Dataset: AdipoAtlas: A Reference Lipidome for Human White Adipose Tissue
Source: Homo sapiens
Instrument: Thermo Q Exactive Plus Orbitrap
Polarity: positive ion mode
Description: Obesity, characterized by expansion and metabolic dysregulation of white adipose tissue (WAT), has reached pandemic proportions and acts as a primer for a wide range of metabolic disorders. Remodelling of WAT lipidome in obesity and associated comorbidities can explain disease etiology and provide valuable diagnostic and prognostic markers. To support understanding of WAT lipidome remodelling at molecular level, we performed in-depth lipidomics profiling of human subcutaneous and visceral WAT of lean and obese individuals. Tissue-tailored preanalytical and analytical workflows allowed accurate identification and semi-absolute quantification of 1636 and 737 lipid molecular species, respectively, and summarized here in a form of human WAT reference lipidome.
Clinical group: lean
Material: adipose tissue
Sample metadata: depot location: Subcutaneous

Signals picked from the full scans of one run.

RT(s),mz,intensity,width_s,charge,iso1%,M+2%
248,741.980,3.0e6,21,2,52,-
248,763.492,2.8e6,18,2,80,-
248,544.357,2.7e6,24,-,-,-
248,102.092,2.7e6,108,-,-,-
248,559.367,2.5e6,22,-,-,-
248,121.029,1.6e6,5,-,-,-
248,660.416,7.5e5,20,-,-,-
248,530.016,2.3e6,23,-,-,-
248,785.505,1.8e6,19,1,40,-
248,259.190,1.1e6,10,1,18,-
248,654.931,5.0e5,16,-,-,-
249,279.167,1.2e6,6,-,-,-
249,697.452,5.2e6,20,2,73,-
249,741.479,4.0e6,22,1,39,-
249,515.006,2.2e6,24,1,16,-
249,167.034,1.5e6,9,1,14,-
249,807.518,9.5e5,19,2,81,-
249,545.360,6.6e5,7,-,-,-
249,342.167,6.4e5,11,-,-,-
250,209.081,4.2e6,7,1,12,-
250,529.682,3.1e6,23,1,20,-
250,191.070,3.0e6,11,-,-,-
250,676.443,1.7e6,20,1,13,-
250,468.308,8.3e5,12,1,25,-
250,704.442,6.0e5,16,2,97,-
250,279.148,5.8e5,9,-,-,-
250,279.167,1.4e6,9,-,-,-
250,654.430,1.4e6,22,-,-,-
250,676.944,5.9e5,13,-,-,-
250,660.918,5.7e5,21,2,43,-
250,682.931,5.5e5,10,2,49,-
250,205.091,5.1e5,6,-,-,-
251,579.293,3.2e6,8,1,37,-
251,103.956,1.3e6,200,-,-,-
251,530.350,1.1e6,21,3,55,-
251,653.426,5.5e6,19,2,58,-
251,631.413,4.5e6,21,2,67,-
251,273.185,2.8e6,10,1,21,-
251,609.902,2.7e6,19,2,37,-
251,121.029,2.4e6,7,1,10,-
251,190.050,2.0e6,10,-,-,-
251,638.403,8.4e5,19,2,77,-
251,330.264,8.0e5,11,1,19,-
251,560.035,6.3e5,17,-,-,-
251,698.957,6.2e5,18,-,-,-
251,572.866,5.8e5,18,-,-,-
252,675.439,5.5e6,20,2,66,-
252,719.967,3.5e6,20,-,-,-
252,587.387,3.3e6,20,2,61,-
252,381.367,2.9e6,13,1,23,-
252,515.341,1.8e6,22,3,64,-
252,521.850,1.0e6,16,-,-,-
252,265.143,9.4e5,9,-,-,-
252,594.377,9.1e5,20,2,58,-
252,227.200,5.1e5,21,-,-,-
252,500.331,1.6e6,22,3,76,-
252,543.863,1.3e6,18,-,-,-
252,550.351,9.0e5,13,2,55,-
252,616.390,8.9e5,21,1,30,-
252,214.084,8.4e5,9,-,-,-
252,506.325,7.7e5,10,-,-,-
252,528.338,7.7e5,17,-,-,-
252,121.966,7.3e5,318,-,-,-
252,485.655,7.2e5,10,3,80,-
252,214.095,6.8e5,5,-,-,-
252,499.837,5.9e5,20,-,-,-
253,609.400,3.7e6,22,1,27,-
253,565.374,2.7e6,20,2,59,-
253,325.220,2.4e6,12,-,-,-
253,500.999,6.9e5,11,-,-,-
253,372.311,9.7e5,12,1,24,-
254,149.020,9.6e5,4,-,-,-
255,102.092,2.9e6,4,-,-,-
255,209.081,2.9e6,3,-,-,-
255,572.364,9.7e5,17,-,-,-
255,616.892,5.8e5,9,-,-,-
255,528.839,5.0e5,14,-,-,-
256,125.986,1.4e6,128,-,-,-
256,543.361,1.9e6,20,-,-,-
256,588.391,6.3e5,12,-,-,-
258,146.980,4.0e6,70,-,-,-
258,521.348,1.4e6,21,-,-,-
258,499.335,9.7e5,19,-,-,-
261,214.084,7.0e5,9,-,-,-
261,399.251,1.3e6,10,1,21,-
261,286.238,6.8e5,11,1,22,-
262,323.222,5.0e5,11,1,20,-
263,477.322,7.1e5,20,-,-,-
263,331.227,5.9e5,11,1,25,-
264,214.095,6.0e5,15,-,-,-
265,214.084,6.6e5,9,-,-,-
265,141.000,2.8e6,41,-,-,-
265,214.085,6.8e5,5,-,-,-
266,338.230,1.1e6,11,-,-,-
266,316.248,1.0e6,11,1,21,-
266,116.071,5.4e5,12,-,-,-
266,219.174,5.0e5,11,-,-,-
267,308.279,8.5e5,12,-,-,-
267,264.253,1.4e6,10,1,17,-
268,247.227,4.1e6,11,1,15,-
268,291.253,7.7e5,11,-,-,-
269,214.095,7.4e5,21,-,-,-
275,398.326,1.4e6,14,1,27,-
276,105.954,5.4e5,152,-,-,-
276,330.264,2.0e6,11,1,19,-
276,283.149,1.5e6,11,1,14,5
276,352.246,1.1e6,10,1,22,-
276,214.085,6.2e5,7,-,-,-
277,214.084,7.1e5,18,-,-,-
277,130.086,6.8e5,12,-,-,-
278,310.238,3.9e6,9,1,21,2
278,226.951,1.0e6,115,-,-,-
278,107.050,6.9e5,10,1,10,-
278,494.324,2.4e6,16,1,23,-
278,454.374,8.0e5,19,-,-,-
278,498.400,5.6e5,20,-,-,-
279,410.347,8.6e5,20,-,-,-
281,100.076,5.3e6,23,-,-,-
282,556.871,8.7e5,12,-,-,-
282,578.382,8.5e5,13,2,66,-
282,366.321,8.1e5,20,-,-,-
283,556.369,1.4e6,12,1,22,-
284,534.356,2.4e6,13,2,56,-
285,512.343,3.6e6,12,2,54,-
285,329.211,1.8e6,10,1,25,-
287,490.330,5.0e6,13,2,53,-
288,468.317,5.8e6,12,2,48,-
289,269.190,7.3e5,10,1,24,-
289,830.546,1.7e6,11,1,49,15
289,874.573,1.1e6,12,1,58,-
289,918.599,6.2e5,12,1,48,-
289,536.372,5.8e5,9,2,59,-
290,446.303,5.2e6,12,2,49,-
290,424.290,3.5e6,12,2,43,-
290,301.216,2.0e6,9,1,20,-
290,214.084,6.8e5,9,-,-,-
290,172.115,6.5e5,10,1,13,-
290,514.359,1.0e6,11,2,56,-
290,341.211,6.6e5,10,1,23,-
291,441.330,6.3e5,13,2,53,-
291,463.342,6.1e5,12,2,42,-
292,786.520,2.8e6,11,1,36,11
292,568.340,7.2e5,12,-,-,-
292,383.070,7.0e5,9,1,13,37
292,492.345,1.9e6,9,2,53,-
292,104.107,1.5e6,10,-,-,-
293,402.277,1.2e6,13,2,44,-
293,164.921,5.7e5,197,-,-,-
293,742.494,3.1e6,10,1,35,11
294,470.332,3.0e6,9,2,47,-
294,698.468,2.7e6,10,1,37,-
294,300.298,6.0e5,4,-,-,-
294,878.604,5.3e5,8,-,-,-
295,448.319,3.9e6,10,2,41,-
295,654.442,2.2e6,10,1,37,9
295,610.416,1.4e6,11,1,35,6
295,114.092,1.0e6,153,-,-,-
295,834.578,1.0e6,10,1,40,12
295,419.316,8.3e5,10,2,35,-
295,566.390,8.3e5,11,-,-,-
295,403.238,5.5e5,17,1,27,42
295,324.278,9.0e5,13,-,-,-
295,384.242,5.2e5,13,1,27,-
296,141.000,3.0e6,89,-,-,-
297,283.282,5.4e6,11,1,8,-
297,426.306,3.7e6,11,2,49,-
297,214.084,7.6e5,4,-,-,-
297,628.426,5.8e5,10,1,30,-
298,452.229,6.0e5,12,-,-,-
299,146.980,3.7e6,5,-,-,-
299,746.525,3.1e6,9,-,-,-
299,790.552,1.8e6,11,1,52,17
299,584.400,9.7e5,10,1,30,-
299,524.361,6.8e5,13,-,-,-
300,404.293,2.2e6,11,2,37,-
300,502.348,8.9e5,12,2,61,-
300,214.084,8.1e5,10,-,-,-
301,540.374,1.2e6,12,1,30,-
301,702.499,3.0e6,12,1,42,-
301,747.529,1.1e6,11,-,-,-
302,146.980,3.8e6,7,-,-,-
302,480.335,1.0e6,12,-,-,-
304,452.322,2.4e6,10,1,24,5
304,458.322,8.7e5,13,2,57,-
304,566.322,5.4e5,12,1,39,-
305,658.473,4.0e6,10,1,33,6
305,614.447,4.0e6,10,1,35,8
305,408.295,1.6e6,11,1,25,-
305,496.348,9.9e5,10,1,25,-
305,512.416,6.8e5,15,-,-,-
305,364.269,6.7e5,9,1,17,-
305,600.468,5.0e5,13,1,34,-
306,436.309,7.5e5,12,2,51,-
306,424.342,1.1e6,12,1,34,-
306,556.442,6.0e5,13,1,37,-
307,316.285,6.2e5,10,1,23,-
308,104.107,5.7e6,18,-,-,-
308,570.421,5.0e6,10,1,29,6
309,372.274,1.0e6,9,1,25,-
309,526.395,6.0e6,10,1,26,5
